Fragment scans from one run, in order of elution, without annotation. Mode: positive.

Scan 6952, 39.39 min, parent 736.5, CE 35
<peaks>
mz 595.4 abund 100
</peaks>

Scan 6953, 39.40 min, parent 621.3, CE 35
<peaks>
mz 533.3 abund 5
mz 561.3 abund 100
mz 562.3 abund 8
mz 589.2 abund 12
mz 593.3 abund 27
</peaks>

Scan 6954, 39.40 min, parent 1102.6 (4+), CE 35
<peaks>
mz 372.2 abund 6
mz 485.3 abund 22
mz 486.3 abund 27
mz 504.3 abund 7
mz 607.5 abund 9
mz 608.3 abund 13
mz 633.5 abund 6
mz 647.4 abund 25
mz 648.4 abund 35
mz 665.2 abund 87
mz 666.4 abund 100
mz 858.5 abund 7
mz 891.9 abund 9
mz 915.5 abund 6
mz 971.3 abund 7
mz 989.8 abund 9
mz 1044.3 abund 26
mz 1084.6 abund 52
</peaks>

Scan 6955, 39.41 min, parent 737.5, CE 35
<peaks>
mz 595.5 abund 18
mz 596.4 abund 100
</peaks>

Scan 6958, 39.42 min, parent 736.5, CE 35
<peaks>
mz 595.3 abund 100
</peaks>

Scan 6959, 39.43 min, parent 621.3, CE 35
<peaks>
mz 533.3 abund 5
mz 561.2 abund 100
mz 562.2 abund 8
mz 589.2 abund 10
mz 593.3 abund 30
</peaks>

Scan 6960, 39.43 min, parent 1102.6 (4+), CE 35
<peaks>
mz 339.4 abund 17
mz 371.9 abund 6
mz 485.3 abund 43
mz 486.1 abund 33
mz 607.1 abund 18
mz 608.2 abund 12
mz 647.4 abund 33
mz 648.2 abund 25
mz 665.3 abund 55
mz 666.3 abund 100
mz 892.6 abund 32
mz 971.4 abund 16
mz 989.7 abund 7
mz 1043.4 abund 9
mz 1044.4 abund 23
mz 1083.9 abund 16
mz 1084.6 abund 49
mz 1301.9 abund 6
</peaks>

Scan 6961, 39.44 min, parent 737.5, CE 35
<peaks>
mz 595.9 abund 41
mz 596.5 abund 100
</peaks>

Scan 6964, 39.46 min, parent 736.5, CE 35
<peaks>
mz 595.4 abund 100
</peaks>

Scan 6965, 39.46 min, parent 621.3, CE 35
<peaks>
mz 533.2 abund 5
mz 561.3 abund 100
mz 562.3 abund 8
mz 589.2 abund 10
mz 593.2 abund 28
mz 594.1 abund 3
</peaks>

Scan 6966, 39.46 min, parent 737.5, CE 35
<peaks>
mz 595.5 abund 17
mz 596.4 abund 100
</peaks>

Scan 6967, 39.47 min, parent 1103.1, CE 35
<peaks>
mz 339.2 abund 8
mz 485.3 abund 4
mz 486.3 abund 23
mz 487.3 abund 6
mz 504.2 abund 4
mz 520.1 abund 3
mz 599.2 abund 5
mz 608.2 abund 7
mz 647.3 abund 11
mz 648.3 abund 20
mz 665.2 abund 74
mz 666.3 abund 100
mz 834.6 abund 4
mz 892.3 abund 10
mz 893.2 abund 9
mz 989.5 abund 9
mz 1044.5 abund 50
mz 1084.6 abund 38
</peaks>

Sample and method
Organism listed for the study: Spinacia oleracea
MS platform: LTQ-FT (Thermo Fisher Scientific)
Sample: organism: Spinacia oleracea; tissue: leaf; cultivar: Kanaji
Study: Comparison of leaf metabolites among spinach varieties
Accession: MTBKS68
